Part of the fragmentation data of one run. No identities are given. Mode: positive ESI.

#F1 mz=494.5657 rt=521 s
494.5660 (100.00) | 365.1010 (3.49)

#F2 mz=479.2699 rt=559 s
479.2680 (100.00) | 419.2642 (3.44)

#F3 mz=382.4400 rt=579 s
382.4408 (100.00) | 328.3155 (4.32)

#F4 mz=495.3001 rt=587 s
495.3003 (100.00) | 363.1979 (0.96)

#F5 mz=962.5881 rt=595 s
962.5901 (100.00) | 799.5363 (1.03) | 684.3622 (1.75) | 683.3594 (5.57) | 682.3529 (2.18) | 681.3465 (5.03) | 337.2746 (1.73) | 335.2566 (1.21)

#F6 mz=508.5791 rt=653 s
508.5810 (100.00) | 506.5677 (3.96)

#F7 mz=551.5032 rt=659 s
551.5043 (100.00) | 548.6113 (15.65)

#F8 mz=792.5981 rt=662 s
792.5959 (100.00) | 262.2511 (0.77) | 184.0746 (2.75)

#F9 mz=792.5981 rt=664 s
792.5967 (100.00) | 341.3117 (1.83) | 184.0741 (1.85)

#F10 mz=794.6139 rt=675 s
794.6133 (100.00) | 365.1021 (1.83)

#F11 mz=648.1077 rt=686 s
648.1038 (100.00) | 621.4185 (6.57) | 481.8065 (4.27) | 365.1068 (13.80) | 337.1096 (4.99)

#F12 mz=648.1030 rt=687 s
648.1048 (100.00) | 632.7504 (5.56) | 632.4227 (7.11) | 417.2439 (5.35) | 409.2637 (6.48) | 394.2369 (5.63) | 365.1068 (8.94) | 331.2030 (5.35)

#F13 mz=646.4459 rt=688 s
632.0751 (100.00) | 365.1039 (80.42) | 157.1043 (90.72)

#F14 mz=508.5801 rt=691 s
508.5843 (100.00) | 270.3098 (4.65)

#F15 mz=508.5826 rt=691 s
508.5830 (100.00) | 507.3363 (2.94)

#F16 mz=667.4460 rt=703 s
667.4494 (100.00) | 601.4787 (4.12) | 475.2925 (4.03) | 467.3081 (3.66) | 365.1055 (12.54)

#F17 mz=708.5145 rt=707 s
708.5082 (5.31) | 705.8102 (2.37) | 665.4658 (10.09) | 664.4579 (45.17) | 663.4521 (91.06) | 609.3986 (9.80) | 608.3958 (50.00) | 607.3914 (100.00) | 567.4399 (3.67) | 553.3326 (7.31) | 552.3334 (31.03) | 551.3293 (95.21) | 497.2726 (4.39) | 496.2706 (17.82) | 495.2664 (66.65) | 440.2071 (2.33) | 439.2039 (10.94) | 365.1057 (13.05)

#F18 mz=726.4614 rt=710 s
687.4442 (10.38) | 686.4399 (46.53) | 685.4356 (100.00) | 599.5010 (3.05) | 577.5225 (2.17) | 148.9964 (5.46)

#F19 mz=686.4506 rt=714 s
686.4482 (100.00) | 683.4318 (3.95) | 671.4472 (6.84) | 671.1149 (3.85) | 670.7859 (4.94) | 649.4095 (4.25) | 591.3701 (3.19) | 481.8056 (2.85) | 475.3040 (3.68) | 472.3058 (3.35) | 452.2837 (5.28) | 423.2672 (3.55) | 417.2475 (3.05) | 394.2424 (3.38) | 365.0997 (7.20) | 336.1949 (2.55) | 87.0447 (5.64)

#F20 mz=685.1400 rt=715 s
683.4187 (64.34) | 671.1093 (86.08) | 539.8590 (79.86) | 533.3297 (93.84) | 475.2976 (61.25) | 452.2918 (63.57) | 417.2333 (69.01) | 394.2366 (69.79) | 365.1010 (100.00)

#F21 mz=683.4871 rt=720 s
671.1182 (2.40) | 617.5043 (8.11) | 616.5001 (53.56) | 616.3916 (2.18) | 615.4973 (100.00) | 615.4075 (2.93) | 475.2856 (3.07) | 467.3102 (2.10) | 325.2110 (3.69) | 90.9764 (2.34)

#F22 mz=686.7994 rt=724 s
686.7981 (100.00) | 671.1179 (4.83) | 617.5023 (8.34) | 616.5023 (38.13) | 615.4991 (34.13) | 447.2974 (6.52) | 365.1103 (5.46) | 365.0894 (5.21)

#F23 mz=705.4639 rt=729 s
705.4626 (100.00) | 690.4688 (8.84) | 690.1252 (8.07) | 649.4049 (4.53) | 641.5097 (12.66) | 577.5195 (5.18) | 510.3256 (4.36) | 481.3026 (4.48) | 475.2869 (7.75) | 452.2882 (4.36) | 417.2463 (8.35) | 366.1118 (4.20) | 365.2382 (4.25) | 365.1049 (38.79) | 365.0482 (5.95) | 87.0446 (5.07)

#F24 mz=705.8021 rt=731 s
705.8022 (100.00) | 690.8041 (5.95) | 690.4739 (7.78) | 690.1306 (20.06) | 481.3056 (10.30) | 452.7839 (5.88) | 394.2412 (7.93) | 366.1094 (12.97) | 365.1014 (41.73) | 148.9989 (6.41)

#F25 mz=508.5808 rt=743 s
508.5810 (100.00) | 505.3365 (6.05)

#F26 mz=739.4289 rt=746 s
739.4286 (100.00) | 737.4904 (3.32) | 737.4146 (4.34) | 736.4928 (3.95) | 618.4622 (3.07) | 617.4512 (13.62) | 596.4754 (5.55) | 595.4683 (12.10) | 487.2202 (8.64) | 465.2360 (8.59) | 461.2022 (5.41) | 439.2210 (6.38) | 323.1968 (4.38) | 306.2761 (5.23) | 297.1801 (4.89) | 170.9787 (3.63) | 164.0081 (4.32) | 148.9972 (13.40)

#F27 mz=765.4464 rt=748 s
765.4449 (100.00) | 763.5024 (2.85) | 762.5041 (2.84) | 639.4998 (1.98) | 595.4725 (1.68) | 488.2223 (3.86) | 487.2178 (11.56) | 466.2370 (3.46) | 465.2345 (8.02) | 431.1942 (1.46) | 365.1065 (1.68) | 324.2039 (3.10) | 323.1970 (13.34) | 198.9765 (1.48) | 170.9790 (4.24)

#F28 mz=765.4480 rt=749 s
765.4450 (100.00) | 763.4921 (1.88) | 637.4944 (0.90) | 505.2323 (0.96) | 488.2211 (3.19) | 487.2225 (13.26) | 467.2405 (1.26) | 466.2348 (1.66) | 465.2371 (8.75) | 431.1907 (1.55) | 365.1059 (1.38) | 324.2006 (3.32) | 323.1959 (11.69) | 211.0110 (0.90) | 198.9761 (1.10) | 170.9798 (3.25) | 164.0121 (0.84) | 120.9661 (0.88)

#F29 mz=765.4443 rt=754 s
765.4444 (100.00) | 763.5043 (1.03) | 595.4666 (0.98) | 505.2322 (0.69) | 488.2181 (2.59) | 487.2186 (14.37) | 467.2441 (0.59) | 466.2408 (2.94) | 465.2378 (11.22) | 459.1863 (0.59) | 431.1921 (1.23) | 324.1983 (3.00) | 323.1958 (15.36) | 198.9732 (0.77) | 170.9785 (4.86) | 148.9959 (0.63) | 124.9368 (0.53)

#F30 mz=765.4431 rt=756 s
765.4458 (100.00) | 763.4952 (0.77) | 762.4865 (0.50) | 599.5096 (0.53) | 596.4818 (0.59) | 595.4756 (1.22) | 488.2225 (3.41) | 487.2221 (12.13) | 467.2452 (0.61) | 466.2434 (2.63) | 465.2389 (8.92) | 431.1877 (0.97) | 324.1983 (2.89) | 323.1967 (14.60) | 211.0118 (0.90) | 170.9795 (4.68) | 124.9352 (0.52)

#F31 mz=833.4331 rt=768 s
767.4492 (12.11) | 766.4462 (63.09) | 765.4461 (100.00) | 765.3444 (2.75) | 465.2370 (4.93) | 323.1950 (5.94)

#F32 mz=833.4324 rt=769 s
768.4523 (2.20) | 767.4516 (12.90) | 766.4482 (53.37) | 765.4448 (100.00) | 487.2195 (5.63) | 465.2418 (3.16) | 323.1970 (4.02)

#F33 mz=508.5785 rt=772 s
508.5825 (100.00) | 507.3237 (4.87)

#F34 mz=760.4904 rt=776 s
760.4865 (31.86) | 758.4738 (18.32) | 487.2197 (86.47) | 465.2345 (67.92) | 458.2319 (9.83) | 457.2312 (28.91) | 456.2223 (13.27) | 455.2164 (73.00) | 427.2397 (12.88) | 426.2377 (70.51) | 424.2220 (38.94) | 357.2409 (20.13) | 337.2725 (22.71) | 335.2566 (31.96) | 328.2575 (11.74) | 323.1963 (100.00) | 170.9799 (14.32) | 120.9659 (39.11)

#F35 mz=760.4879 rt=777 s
760.4848 (27.29) | 758.4749 (19.95) | 487.2206 (97.95) | 465.2376 (69.19) | 457.2354 (29.69) | 456.2269 (16.24) | 455.2171 (45.43) | 431.1913 (13.02) | 427.2426 (19.21) | 426.2385 (69.68) | 424.2240 (31.32) | 337.2750 (25.07) | 335.2558 (36.11) | 328.2659 (11.96) | 323.1962 (100.00) | 184.0742 (13.20) | 170.9782 (31.67) | 120.9651 (26.46)

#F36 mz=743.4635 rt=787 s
743.4621 (84.91) | 619.4649 (7.43) | 618.4579 (35.94) | 617.4540 (83.69) | 601.5078 (7.64) | 600.5058 (40.06) | 599.5028 (75.05) | 596.4766 (15.88) | 595.4712 (31.30) | 552.5081 (6.38) | 551.5046 (13.88) | 465.2366 (15.66) | 307.2812 (5.72) | 195.0029 (46.22) | 167.0082 (6.59) | 148.9968 (100.00) | 121.1004 (6.72) | 95.0866 (5.45)

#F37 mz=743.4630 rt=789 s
743.4625 (90.92) | 619.4634 (9.80) | 618.4603 (43.55) | 617.4547 (89.94) | 600.5077 (24.61) | 599.5040 (57.13) | 597.4814 (7.01) | 596.4777 (13.95) | 595.4740 (29.32) | 573.4881 (5.42) | 552.5073 (12.24) | 551.5044 (31.52) | 465.2373 (25.39) | 261.2188 (6.23) | 200.9517 (7.95) | 195.0029 (75.15) | 167.0094 (7.62) | 148.9975 (100.00)

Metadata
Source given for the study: food metagenome
Instrument: maXis
Study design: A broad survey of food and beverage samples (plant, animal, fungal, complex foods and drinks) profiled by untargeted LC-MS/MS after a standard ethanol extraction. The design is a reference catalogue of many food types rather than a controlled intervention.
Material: Banana_raw
Food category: food_source_plant
Extract: ethanol-water (19:1)
Method: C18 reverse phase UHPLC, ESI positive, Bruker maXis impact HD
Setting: solid material, frozen
Title: GFOP - Food - Beverage - Data set 1
